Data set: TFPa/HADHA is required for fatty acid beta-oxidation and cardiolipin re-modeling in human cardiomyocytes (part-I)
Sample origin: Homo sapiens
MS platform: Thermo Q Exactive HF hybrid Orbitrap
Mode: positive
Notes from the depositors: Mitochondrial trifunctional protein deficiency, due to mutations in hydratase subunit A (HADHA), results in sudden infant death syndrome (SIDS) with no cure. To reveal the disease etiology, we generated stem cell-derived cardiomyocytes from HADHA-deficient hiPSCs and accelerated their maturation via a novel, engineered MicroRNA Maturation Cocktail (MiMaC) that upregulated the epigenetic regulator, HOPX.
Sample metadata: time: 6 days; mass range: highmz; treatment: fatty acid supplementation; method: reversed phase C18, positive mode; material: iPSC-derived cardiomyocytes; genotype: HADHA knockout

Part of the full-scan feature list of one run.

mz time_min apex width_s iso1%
1646.132 4.91 2.5e6 6 86
1566.909 4.91 6.5e5 3 -
1568.603 4.91 5.6e5 3 59
1962.396 4.91 4.5e5 5 -
1596.119 4.91 1.2e7 4 100
1506.091 4.91 8.6e6 4 131
1549.108 4.91 2.7e6 5 43
1552.632 4.91 8.9e5 3 108
1567.389 4.91 7.5e5 4 -
1931.409 4.91 5.9e5 4 148
1563.620 4.91 4.7e5 3 84
1516.427 4.93 1.1e6 4 97
1518.320 4.93 9.9e5 3 -
1905.891 4.93 6.9e5 4 168
1895.913 4.93 6.3e5 3 -
1896.422 4.93 6.2e5 3 -
1516.492 4.93 4.7e5 3 175
1516.133 4.94 4.4e8 4 95
1538.112 4.94 7.5e6 4 105
1516.361 4.94 3.1e6 4 97
1475.151 4.94 2.7e6 4 87
1515.903 4.94 2.5e6 3 105
1527.616 4.94 1.7e6 4 100
1538.617 4.94 1.4e6 3 67
1543.588 4.94 7.5e5 4 52
1448.069 4.94 7.5e5 3 92
1555.092 4.94 6.2e5 5 -
1931.901 4.94 5.8e5 4 -
1916.893 4.94 5.7e5 3 144
1517.842 4.94 4.7e5 3 -
1546.098 4.95 5.6e6 3 86
1255.788 4.95 3.6e6 4 76
1626.092 4.96 4.8e5 5 -
1542.147 4.97 8.3e7 4 95
1564.129 4.97 2.6e6 4 101
1542.374 4.97 7.4e5 3 93
1277.768 4.97 5.0e5 4 90
1576.077 4.97 4.7e5 3 -
1498.085 4.98 8.2e6 4 91
1573.104 4.98 3.0e6 8 -
1528.044 4.98 2.4e6 3 105
1532.105 4.98 1.6e6 3 108
1623.138 4.98 1.6e6 4 56
1578.063 4.98 1.3e6 4 99
1595.172 4.98 1.1e6 7 -
1520.056 4.98 9.0e5 4 107
1478.122 4.98 7.9e5 5 70
1627.096 4.98 6.0e5 6 56
1523.081 4.98 5.8e5 5 -
1480.036 4.99 4.7e6 3 89
1618.181 4.99 4.2e6 4 105
1559.128 4.99 1.2e6 4 84
1566.643 4.99 5.1e5 4 85
1938.868 4.99 5.1e5 3 61
1502.012 4.99 4.6e5 3 137
1568.163 5.00 1.4e8 3 97
1524.100 5.00 2.9e7 3 93
1590.144 5.00 4.3e6 3 100
1504.131 5.00 3.9e6 4 84
1546.079 5.00 3.1e6 4 -
1568.397 5.00 1.2e6 3 99
1475.089 5.00 7.4e5 4 -
1579.648 5.00 7.0e5 3 105
1472.063 5.00 6.7e5 4 87
1568.611 5.00 6.3e5 3 98
1590.646 5.00 6.2e5 3 60
1582.109 5.00 5.7e5 5 101
1569.270 5.01 1.3e6 4 -
1506.051 5.03 2.9e6 3 101
1673.158 5.03 1.1e6 3 112
1629.098 5.03 8.9e5 3 102
1695.143 5.03 4.5e5 2 102
1677.095 5.05 5.2e5 4 111
1532.072 5.06 2.7e7 3 96
1554.049 5.06 3.5e6 3 111
1655.111 5.06 3.2e6 3 103
1574.113 5.06 2.6e6 8 79
1513.111 5.06 1.1e6 2 -
1605.091 5.06 9.9e5 7 -
1604.086 5.06 6.2e5 9 -
1600.148 5.06 5.5e5 6 100
1528.144 5.06 4.7e5 4 -
1504.032 5.07 6.1e5 4 107
1550.136 5.09 3.0e7 4 98
1482.052 5.09 5.4e6 4 87
1594.178 5.09 3.7e6 7 -
1572.086 5.09 2.4e6 6 -
1530.150 5.09 2.2e6 3 91
1514.057 5.09 2.1e6 3 95
1558.084 5.09 1.6e6 3 -
1500.101 5.09 4.7e6 3 89
1590.147 5.09 7.8e5 2 87
1464.039 5.09 7.1e5 3 108
1522.082 5.09 6.8e5 3 84
1541.075 5.09 6.1e5 4 -
1432.037 5.09 6.0e5 3 82
1572.177 5.10 4.6e5 3 -
1598.132 5.12 2.2e6 4 94
1580.081 5.12 1.8e6 5 98
1530.060 5.12 1.2e6 3 89
1562.074 5.12 1.1e6 3 103
1576.165 5.13 8.1e6 4 105
1628.110 5.13 4.0e6 3 99
1595.183 5.13 3.7e6 7 48
1527.123 5.13 2.9e6 3 51
1584.172 5.13 2.1e6 3 102
1606.110 5.13 1.2e6 4 -
1652.109 5.13 1.1e6 3 89
1509.082 5.13 1.0e6 7 41
1209.783 5.13 1.0e6 3 71
1490.054 5.13 7.6e5 3 88
1588.084 5.13 7.3e5 4 94
1540.093 5.13 7.1e5 3 -
1235.799 5.13 6.0e5 3 84
1458.052 5.13 5.8e5 2 88
1608.130 5.13 5.4e5 4 43
1556.087 5.14 3.8e6 4 94
1602.182 5.15 2.4e6 4 100
1484.067 5.15 2.2e6 3 85
1559.111 5.15 1.2e6 2 -
1517.075 5.15 7.1e5 3 57
1624.156 5.15 5.9e5 5 98
1578.074 5.15 4.9e5 2 111
1620.198 5.15 9.8e5 3 105
1506.053 5.15 4.7e5 3 86
1560.175 5.17 3.2e6 2 98
1510.157 5.18 4.8e6 3 95
1553.169 5.18 4.8e6 5 53
1578.180 5.18 4.7e6 11 91
1526.150 5.18 2.2e6 2 96
1574.129 5.18 6.2e5 4 -
1583.144 5.18 5.7e5 3 -
1536.174 5.20 6.5e6 4 97
1486.155 5.20 9.1e5 3 69
1657.147 5.20 4.8e5 2 80
1562.188 5.21 4.8e6 3 101
1513.171 5.21 1.0e6 5 59
1703.131 5.21 7.9e5 3 96
1587.196 5.21 5.4e5 4 -
1655.113 5.21 5.1e5 3 105
1261.815 5.21 4.9e5 4 80
1499.190 5.22 5.5e6 3 90
1474.173 5.22 1.7e6 3 -
1642.161 5.22 7.0e5 2 105
1778.154 5.22 6.6e5 3 107
1525.204 5.23 1.1e7 3 90
1588.203 5.23 3.3e6 3 95
1503.187 5.23 1.2e6 3 82
1489.169 5.23 8.2e5 3 75
1523.192 5.23 7.4e5 3 102
1484.190 5.23 7.4e5 2 96
1449.168 5.23 7.2e5 2 87
1581.192 5.23 7.1e5 7 52
1498.139 5.23 6.8e5 3 -
1462.204 5.24 1.3e7 3 92
1604.199 5.24 2.9e6 4 99
1635.077 5.24 4.8e5 2 80
1613.099 5.25 4.1e6 3 94
1478.109 5.25 1.8e6 3 47
1496.114 5.25 6.7e5 4 -
1455.126 5.25 3.1e7 4 92
1541.198 5.25 7.0e6 4 92
1515.184 5.25 6.6e6 4 90
1492.109 5.25 2.1e6 4 95
1539.081 5.25 1.8e6 5 55
1490.061 5.25 7.7e5 4 83
1639.117 5.25 5.9e5 4 88
1563.074 5.25 4.9e5 3 -
1448.048 5.26 8.6e7 3 91
1534.120 5.26 1.8e7 3 98
1508.104 5.26 1.7e7 3 93
1594.178 5.26 5.2e6 3 96
1568.163 5.26 2.9e6 4 91
1620.190 5.26 2.8e6 4 97
1466.062 5.26 2.5e6 3 90
1475.181 5.26 1.7e6 5 89
1470.028 5.26 1.6e6 3 108
1555.185 5.26 1.6e6 4 48
1558.103 5.26 5.3e5 3 96
1448.838 5.26 4.8e5 2 -
1530.079 5.26 4.6e5 2 95
1528.167 5.28 4.1e6 3 99
1458.090 5.29 1.2e8 3 94
1474.062 5.29 6.9e7 3 96
1518.147 5.29 3.2e7 2 90
1544.161 5.29 2.8e7 3 99
1465.167 5.29 2.1e7 3 85
1564.093 5.29 9.2e6 3 102
1478.153 5.29 7.5e6 3 113
1560.136 5.29 5.4e6 5 105
1480.067 5.29 2.7e6 2 -
1538.074 5.29 2.0e6 5 -
1494.120 5.29 1.8e6 4 -
1496.039 5.29 1.2e6 2 95
1526.145 5.29 7.3e5 2 -
1468.132 5.31 3.3e8 3 89
1590.109 5.31 8.6e6 4 99
1574.134 5.31 5.0e6 4 85
1467.914 5.31 2.3e6 4 -
1468.347 5.31 2.1e6 3 75
